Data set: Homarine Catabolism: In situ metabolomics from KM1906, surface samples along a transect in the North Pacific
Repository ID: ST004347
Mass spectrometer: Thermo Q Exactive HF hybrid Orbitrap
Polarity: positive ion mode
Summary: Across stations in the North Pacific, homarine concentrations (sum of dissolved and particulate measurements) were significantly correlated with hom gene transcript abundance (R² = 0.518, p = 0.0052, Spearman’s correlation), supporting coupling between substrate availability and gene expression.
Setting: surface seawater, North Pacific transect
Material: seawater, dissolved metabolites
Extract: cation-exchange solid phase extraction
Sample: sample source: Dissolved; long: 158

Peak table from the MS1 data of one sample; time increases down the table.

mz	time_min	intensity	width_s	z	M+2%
206.970	3.75	1.7e4	8	-	-
162.985	3.75	1.6e4	8	-	-
99.068	3.75	1.5e4	21	-	-
234.134	3.77	1.8e4	23	-	-
268.155	3.77	1.8e4	26	-	-
112.112	3.77	1.6e4	45	-	-
110.061	3.78	6.4e4	41	-	-
117.074	3.78	5.1e4	23	-	-
65.027	3.78	1.6e4	63	-	-
334.311	3.78	1.6e4	40	-	-
182.081	3.78	1.5e4	6	-	-
80.949	3.78	1.5e4	25	-	-
288.253	3.78	1.5e4	35	-	-
182.987	3.80	1.6e4	19	-	-
159.999	3.81	7.4e4	23	-	-
318.028	3.81	4.1e4	119	-	-
154.086	3.81	3.2e4	55	-	-
193.095	3.81	2.5e4	44	-	-
346.175	3.81	2.3e4	41	-	-
155.107	3.81	1.7e4	64	-	-
316.189	3.83	1.6e4	14	-	-
180.066	3.83	1.6e4	27	-	-
201.026	3.84	1.7e4	17	-	-
109.040	3.84	1.6e4	16	-	-
202.032	3.86	2.7e4	23	-	-
311.149	3.86	2.2e4	54	-	-
117.042	3.88	2.5e4	24	-	-
233.186	3.88	2.4e4	69	-	-
151.112	3.88	1.9e4	48	-	-
168.066	3.88	1.6e4	29	-	-
101.080	3.88	1.6e4	30	-	-
533.281	3.88	1.5e4	13	-	-
121.040	3.89	4.5e4	27	-	-
159.031	3.89	2.1e4	42	-	-
316.285	3.89	1.9e4	55	-	-
139.062	3.92	3.1e4	23	-	-
70.041	3.92	1.6e4	7	-	-
258.279	3.92	1.5e4	45	-	-
222.113	3.94	2.3e4	106	-	-
72.045	3.94	2.0e4	39	-	-
